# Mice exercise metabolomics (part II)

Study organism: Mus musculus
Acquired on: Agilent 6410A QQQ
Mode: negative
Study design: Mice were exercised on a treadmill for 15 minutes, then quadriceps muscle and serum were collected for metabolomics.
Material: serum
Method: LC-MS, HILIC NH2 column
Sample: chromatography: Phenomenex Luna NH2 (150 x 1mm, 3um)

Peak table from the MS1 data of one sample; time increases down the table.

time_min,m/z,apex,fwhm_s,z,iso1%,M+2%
16.03,212.937,7.0e2,7,-,-,-
16.05,199.807,2.0e3,9,-,-,-
16.05,225.074,1.3e3,5,-,-,-
16.05,396.869,1.1e3,11,-,-,-
16.05,433.296,1.0e3,32,-,-,-
16.05,211.934,9.9e2,9,-,-,-
16.05,285.102,9.4e2,11,-,-,-
16.05,180.996,7.4e2,13,-,-,-
16.05,339.042,7.1e2,11,-,-,-
16.05,174.058,7.1e2,6,-,-,-
16.06,257.824,9.0e2,12,-,-,-
16.06,370.870,6.7e2,9,-,-,-
16.08,211.058,2.3e3,6,-,-,-
16.08,287.914,2.3e3,8,-,-,-
16.08,173.084,1.5e3,7,-,-,-
16.08,214.917,1.4e3,8,-,-,-
16.08,161.049,1.1e3,4,-,-,-
16.08,257.927,7.8e2,8,-,-,-
16.10,503.277,1.3e3,16,-,-,-
16.10,198.958,1.1e3,18,-,-,-
16.13,488.289,7.6e2,28,-,-,-
16.15,219.863,8.5e2,5,-,-,-
16.16,283.283,1.9e3,9,-,-,-
16.18,503.291,1.5e3,11,-,-,-
16.18,396.972,1.1e3,9,-,-,-
16.20,487.297,1.8e3,12,-,-,-
16.20,71.030,1.7e3,8,-,-,-
16.20,318.000,1.5e3,8,-,-,-
16.20,176.064,1.1e3,9,-,-,-
16.20,73.045,8.0e2,5,-,-,-
16.20,806.992,7.8e2,48,-,-,-
16.20,141.036,7.5e2,6,-,-,-
16.20,444.257,7.0e2,11,-,-,-
16.20,661.385,6.6e2,6,-,-,-
16.21,136.042,1.6e3,8,-,-,-
16.21,236.011,1.2e3,6,-,-,-
16.21,115.093,1.2e3,11,-,-,-
16.21,283.067,9.3e2,5,-,-,-
16.21,139.006,9.2e2,4,-,-,-
16.21,173.977,7.3e2,6,-,-,-
16.21,197.974,7.1e2,8,-,-,-
16.23,162.858,1.8e3,6,-,-,-
16.23,198.973,1.6e3,8,-,-,-
16.23,164.855,1.1e3,10,-,-,-
16.23,433.312,1.1e3,9,-,-,-
16.25,330.934,1.1e3,14,-,-,-
16.25,489.289,1.1e3,29,-,-,-
16.26,542.082,2.2e3,8,-,-,-
16.26,257.839,1.1e3,5,-,-,-
16.26,501.281,7.6e2,14,-,-,-
16.28,157.140,2.0e3,11,-,-,-
16.28,396.876,1.0e3,9,-,-,-
16.28,195.048,8.9e2,12,-,-,-
16.30,188.993,1.6e3,8,-,-,-
16.30,325.035,9.3e2,11,-,-,-
16.30,335.918,9.1e2,12,-,-,-
16.30,289.922,8.1e2,11,-,-,-
16.30,488.296,8.1e2,18,-,-,-
16.30,259.933,7.1e2,9,-,-,-
16.31,168.997,9.9e2,8,-,-,-
16.33,337.911,6.7e2,8,-,-,-
16.35,209.945,1.4e3,9,-,-,-
16.35,366.906,7.4e2,6,-,-,-
16.36,307.001,9.9e2,7,-,-,-
16.36,462.953,9.1e2,7,-,-,-
16.36,236.996,8.6e2,6,-,-,-
16.38,364.897,1.7e3,5,-,-,-
16.38,214.923,1.0e3,7,-,-,-
16.38,330.925,1.0e3,5,-,-,-
16.38,350.869,9.6e2,6,-,-,-
16.38,115.082,9.3e2,4,-,-,-
16.38,327.964,6.7e2,5,-,-,-
16.40,264.048,1.3e3,7,-,-,-
16.40,404.944,1.1e3,6,-,-,-
16.40,325.026,1.0e3,7,-,-,-
16.40,323.006,9.3e2,8,-,-,-
16.40,180.998,6.8e2,7,-,-,-
16.41,234.926,2.1e3,11,-,-,-
16.41,414.982,1.3e3,7,-,-,-
16.41,316.983,9.0e2,14,-,-,-
16.41,259.822,8.0e2,11,-,-,-
16.43,285.102,1.0e3,22,-,-,-
16.43,501.270,8.4e2,14,-,-,-
16.43,339.036,6.9e2,13,-,-,-
16.43,784.393,6.6e2,8,-,-,-
16.45,199.810,1.6e3,12,-,-,-
16.45,391.574,1.3e3,7,2,43,-
16.45,261.061,1.0e3,22,-,-,-
16.45,297.827,9.1e2,12,-,-,-
16.45,136.895,8.5e2,13,-,-,-
16.45,116.934,7.6e2,31,-,-,-
16.46,195.911,1.1e3,10,-,-,-
16.46,115.079,1.0e3,8,-,-,-
16.46,314.969,9.1e2,10,-,-,-
16.48,162.843,2.0e3,33,-,-,-
16.48,195.036,9.3e2,12,-,-,-
16.48,388.967,9.2e2,10,-,-,-
16.48,449.291,6.9e2,68,-,-,-
16.50,254.916,9.8e2,6,-,-,-
16.50,408.875,7.6e2,4,-,-,-
16.51,176.049,1.3e3,62,-,-,-
16.51,171.145,1.0e3,6,-,-,-
16.53,257.826,1.5e3,14,-,-,-
16.53,174.958,1.3e3,21,-,-,-
16.55,283.268,2.1e3,29,-,-,-
16.55,255.826,1.1e3,8,-,-,-
16.55,299.825,8.1e2,12,-,-,-
16.55,199.173,7.3e2,69,-,-,-
16.56,290.951,1.8e3,6,-,-,-
16.56,444.907,1.6e3,11,1,32,-
16.56,197.963,1.2e3,8,-,-,-
16.56,515.283,6.9e2,35,-,-,-
16.58,365.933,2.0e3,8,-,-,-
16.58,297.831,1.4e3,8,-,-,-
16.58,219.848,1.1e3,17,-,-,-
16.58,299.829,9.1e2,8,-,-,-
16.58,311.913,7.8e2,14,-,-,-
16.58,352.861,7.2e2,21,-,-,-
16.60,503.281,1.2e3,22,-,-,-
16.60,192.966,7.6e2,6,-,-,-
16.61,310.909,1.4e3,9,-,-,-
16.63,257.822,1.3e3,17,-,-,-
16.63,257.928,1.0e3,20,-,-,-
16.63,501.271,9.4e2,5,-,-,-
16.63,172.836,6.9e2,20,-,-,-
16.65,292.896,2.1e3,14,-,-,-
16.65,325.022,1.2e3,13,-,-,-
16.66,214.918,1.5e3,18,-,-,-
16.66,157.129,1.4e3,7,-,-,-
16.66,196.907,1.1e3,5,-,-,-
16.66,219.854,1.1e3,10,-,-,-
16.66,200.992,8.5e2,6,-,-,-
16.66,259.023,7.2e2,13,-,-,-
16.68,487.286,2.0e3,35,-,-,-
16.68,314.911,1.0e3,22,-,-,-
16.68,337.900,7.8e2,6,-,-,-
16.68,209.071,6.8e2,7,-,-,-
16.70,209.939,1.8e3,17,-,-,-
16.70,330.921,1.6e3,10,-,-,-
16.70,268.907,1.1e3,23,-,-,-
16.70,335.910,1.0e3,11,-,-,-
16.70,212.935,9.2e2,5,-,-,-
16.70,444.242,7.2e2,13,-,-,-
16.71,366.909,1.6e3,6,-,-,-
16.71,297.826,1.3e3,7,-,-,-
16.71,339.036,7.6e2,20,-,-,-
16.73,249.042,1.7e3,27,-,-,-
16.73,143.113,1.1e3,34,-,-,-
16.73,174.963,1.1e3,16,-,-,-
16.73,59.017,8.8e2,88,-,-,-
16.73,112.942,7.7e2,13,-,-,-
16.73,195.039,7.5e2,10,-,-,-
16.75,270.944,1.1e3,9,-,-,-
16.75,196.910,8.6e2,7,-,-,-
16.75,263.061,7.4e2,12,-,-,-
16.78,424.042,6.7e2,8,-,-,-
16.80,419.034,2.2e3,7,-,-,-
16.80,383.056,1.2e3,8,-,-,-
16.80,368.042,7.5e2,7,-,-,-
16.81,502.015,1.3e3,8,-,-,-
16.81,595.010,1.1e3,7,-,-,-
16.81,404.016,1.1e3,8,-,-,-
16.81,337.906,8.5e2,9,-,-,-
16.81,350.863,8.2e2,31,-,-,-
16.81,334.148,7.1e2,8,-,-,-
16.83,283.268,2.2e3,43,1,27,-
16.83,198.958,1.1e3,36,-,-,-
16.85,256.241,7.8e2,6,-,-,-
16.86,160.847,1.8e3,26,-,-,-
16.86,199.808,1.4e3,17,-,-,-
16.86,171.146,1.0e3,19,-,-,-
16.86,461.280,8.8e2,14,-,-,-
16.86,501.268,8.3e2,27,-,-,-
16.88,136.941,1.7e3,33,-,-,-
16.88,165.023,1.6e3,8,-,-,-
16.88,121.033,1.6e3,14,-,-,-
16.90,173.964,1.6e3,6,-,-,-
16.90,330.925,1.3e3,11,-,-,-
16.90,440.875,7.1e2,21,-,-,-
16.93,299.820,1.1e3,12,-,-,-
16.93,289.914,1.0e3,10,-,-,-
16.93,338.896,6.6e2,11,-,-,-
16.95,314.909,1.3e3,49,-,-,-
16.95,261.060,1.3e3,14,-,-,-
16.95,396.869,1.2e3,39,-,-,-
16.95,335.905,8.6e2,5,-,-,-
16.95,155.951,7.3e2,27,-,-,-
16.96,209.937,1.9e3,17,-,-,-
16.96,136.893,8.3e2,12,-,-,-
16.96,221.846,7.6e2,16,-,-,-
16.96,293.893,7.3e2,10,-,-,-
16.98,257.822,1.4e3,14,-,-,-
16.98,366.894,1.3e3,5,-,-,-
16.98,325.024,1.0e3,22,-,-,-
16.98,137.032,8.8e2,9,-,-,-
17.00,214.919,1.6e3,26,-,-,-
17.00,290.913,9.5e2,30,-,-,-
17.00,212.936,8.8e2,19,-,-,-
17.00,806.989,8.8e2,11,-,-,-
17.01,112.942,2.0e3,5,-,-,-
